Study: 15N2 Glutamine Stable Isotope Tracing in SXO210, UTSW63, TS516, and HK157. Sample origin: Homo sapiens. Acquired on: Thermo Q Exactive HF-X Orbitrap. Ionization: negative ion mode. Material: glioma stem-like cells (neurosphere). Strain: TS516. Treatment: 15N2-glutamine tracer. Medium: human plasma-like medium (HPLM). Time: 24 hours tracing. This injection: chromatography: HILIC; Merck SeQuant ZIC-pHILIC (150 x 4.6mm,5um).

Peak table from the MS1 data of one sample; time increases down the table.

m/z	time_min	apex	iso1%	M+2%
101.042	2.45	4.5e4	-	-
133.004	2.46	1.4e5	-	-
139.007	2.46	1.2e5	-	-
138.019	2.46	8.6e4	-	-
349.022	2.46	5.9e4	-	-
220.887	2.48	1.2e5	-	-
185.006	2.48	4.6e4	-	-
72.993	2.50	5.9e5	-	-
351.038	2.50	9.4e4	-	-
174.964	2.50	4.6e4	-	-
384.986	2.52	6.7e4	-	-
225.024	2.52	6.1e4	-	-
139.975	2.52	5.4e4	-	-
213.018	2.54	1.0e5	-	-
200.912	2.54	7.5e4	-	-
135.986	2.54	7.1e4	-	-
173.118	2.54	5.5e4	-	-
134.007	2.54	5.3e4	-	-
168.985	2.56	1.1e5	-	-
79.957	2.56	5.1e4	-	-
135.045	2.58	8.6e4	-	-
140.986	2.58	5.5e4	-	-
160.969	2.58	5.1e4	-	-
348.038	2.60	1.2e5	-	-
158.871	2.60	5.8e4	-	-
244.982	2.60	5.1e4	-	-
223.030	2.60	4.8e4	-	-
116.934	2.62	4.5e5	-	-
124.974	2.62	2.1e5	-	-
173.963	2.62	1.1e5	-	-
116.962	2.62	6.1e4	-	-
260.879	2.62	4.3e4	-	-
149.905	2.64	6.8e4	-	-
229.041	2.64	4.8e4	-	-
160.935	2.64	4.6e4	-	-
133.992	2.64	4.5e4	-	-
165.078	2.66	5.0e4	-	-
86.025	2.68	6.1e4	-	-
185.058	2.68	5.4e4	-	-
273.065	2.68	5.1e4	-	-
101.042	2.68	4.8e4	-	-
194.937	2.70	7.7e4	-	-
131.071	2.70	6.5e4	-	-
180.981	2.72	4.8e4	-	-
157.994	2.72	4.5e4	-	-
77.014	2.72	4.5e4	-	-
222.976	2.72	4.3e4	-	-
138.941	2.72	4.3e4	-	-
210.913	2.74	1.9e5	-	-
168.993	2.74	7.7e4	-	-
212.027	2.74	4.7e4	-	-
214.145	2.76	8.9e4	-	-
391.005	2.76	8.7e4	-	-
184.938	2.76	8.5e4	-	-
258.921	2.76	8.4e4	-	-
355.044	2.76	7.6e4	-	-
174.509	2.76	5.1e4	-	-
384.985	2.78	6.4e4	-	-
74.962	2.78	5.5e4	-	-
244.905	2.78	5.0e4	-	-
760.514	2.78	4.3e4	-	-
105.920	2.80	3.8e5	-	-
354.052	2.80	3.0e5	11	-
103.921	2.80	1.6e5	-	-
360.239	2.80	1.1e5	-	-
168.913	2.80	8.1e4	-	-
166.016	2.80	8.0e4	-	-
186.007	2.80	7.2e4	-	-
102.923	2.80	5.8e4	-	-
187.026	2.80	4.8e4	-	-
132.946	2.80	4.4e4	-	-
87.045	2.82	8.9e5	-	-
101.923	2.82	7.5e4	-	-
155.009	2.82	4.3e4	-	-
109.942	2.83	6.1e4	-	-
220.037	2.83	4.7e4	-	-
384.833	2.85	8.7e4	-	-
166.051	2.85	7.6e4	-	-
212.015	2.85	6.2e4	-	-
107.920	2.85	5.1e4	-	-
173.515	2.85	4.9e4	-	-
157.989	2.87	9.8e4	-	-
150.056	2.87	7.2e4	-	-
305.033	2.87	4.3e4	-	-
168.066	2.89	3.2e5	-	-
187.097	2.89	6.8e4	-	-
115.040	2.93	7.9e5	5	-
96.977	2.93	2.5e5	-	-
96.970	2.93	1.5e5	-	-
273.128	2.93	5.4e4	-	-
78.967	2.93	4.8e4	-	-
156.991	2.95	7.7e5	-	-
138.987	2.95	2.5e5	-	-
384.960	2.95	1.1e5	-	-
211.028	2.95	8.3e4	-	-
292.891	2.95	6.4e4	-	-
101.042	2.95	5.9e4	-	-
232.979	2.95	5.8e4	-	-
77.014	2.95	4.7e4	-	-
95.980	2.97	4.1e5	-	-
204.913	2.97	1.4e5	-	-
168.985	2.97	1.4e5	-	-
164.994	2.97	1.3e5	-	-
167.994	2.97	1.1e5	-	-
101.079	2.97	6.4e4	-	-
99.020	2.97	5.9e4	-	-
178.963	2.97	4.7e4	-	-
262.872	2.97	4.3e4	-	-
134.973	2.99	3.2e5	-	-
367.052	2.99	2.0e5	-	-
213.018	2.99	1.4e5	-	-
174.954	2.99	1.3e5	-	-
194.940	2.99	1.2e5	-	-
156.998	2.99	1.1e5	-	-
375.031	2.99	1.1e5	-	-
127.003	2.99	8.4e4	-	-
139.978	2.99	6.0e4	-	-
96.960	2.99	4.5e4	-	-
137.012	3.01	5.5e4	-	-
223.034	3.01	5.5e4	-	-
156.001	3.03	1.4e5	-	-
254.906	3.03	6.5e4	-	-
73.041	3.03	5.5e4	-	-
165.007	3.03	4.8e4	-	-
154.936	3.03	4.6e4	-	-
246.890	3.03	4.5e4	-	-
222.977	3.03	4.3e4	-	-
96.977	3.05	2.8e5	-	-
145.999	3.05	1.5e5	-	-
134.996	3.05	7.5e4	-	-
150.947	3.05	6.2e4	-	-
236.105	3.05	5.7e4	-	-
314.927	3.05	4.7e4	-	-
80.012	3.05	4.7e4	-	-
126.002	3.07	4.7e5	-	-
152.986	3.07	4.1e5	-	-
182.988	3.07	6.5e4	-	-
77.969	3.07	6.1e4	-	-
110.899	3.07	5.9e4	-	-
220.944	3.07	5.6e4	-	-
225.007	3.07	5.0e4	-	-
236.021	3.07	4.8e4	-	-
185.006	3.07	4.7e4	-	-
120.020	3.07	4.3e4	-	-
119.035	3.09	9.6e5	-	-
100.004	3.09	2.1e5	-	-
211.965	3.09	8.4e4	-	-
142.957	3.09	7.4e4	-	-
166.016	3.09	6.3e4	-	-
246.057	3.09	6.1e4	-	-
114.010	3.09	4.3e4	-	-
156.991	3.11	9.4e5	-	-
72.993	3.11	6.7e5	-	-
102.019	3.13	8.5e4	-	-
198.965	3.13	5.9e4	-	-
125.007	3.15	5.5e4	-	-
130.957	3.15	5.3e4	-	-
192.957	3.17	2.8e5	-	-
214.939	3.17	1.0e5	-	-
160.911	3.17	7.3e4	-	-
122.022	3.17	7.0e4	-	-
181.009	3.17	4.7e4	-	-
124.973	3.19	2.2e5	-	-
96.985	3.19	6.9e4	-	-
190.895	3.19	5.8e4	-	-
292.917	3.19	4.8e4	-	-
167.057	3.19	4.4e4	-	-
125.996	3.20	8.4e4	-	-
100.985	3.20	5.7e4	-	-
174.964	3.20	5.4e4	-	-
183.013	3.20	4.9e4	-	-
151.040	3.20	4.7e4	-	-
140.971	3.20	4.6e4	-	-
726.545	3.20	4.6e4	-	-
154.966	3.20	4.5e4	-	-
270.935	3.22	9.5e4	-	-
94.925	3.22	9.3e4	-	-
160.999	3.22	4.8e4	-	-
224.862	3.24	8.1e4	-	-
159.031	3.24	7.0e4	-	-
154.947	3.26	4.8e5	-	-
196.065	3.26	3.6e5	-	-
265.148	3.26	2.0e5	20	-
178.067	3.26	1.0e5	-	-
156.955	3.26	9.2e4	-	-
150.989	3.26	8.5e4	-	-
174.509	3.26	6.4e4	-	-
136.948	3.26	5.8e4	-	-
198.954	3.28	1.1e5	-	-
157.006	3.28	4.8e4	-	-
141.048	3.28	4.5e4	-	-
155.947	3.28	4.4e4	-	-
223.099	3.28	4.3e4	-	-
111.020	3.30	2.9e5	-	-
231.974	3.30	2.3e5	-	-
156.994	3.30	4.8e4	-	-
188.939	3.30	4.5e4	-	-
293.175	3.32	1.5e5	28	-
92.928	3.32	1.4e5	-	-
136.044	3.32	7.4e4	-	-
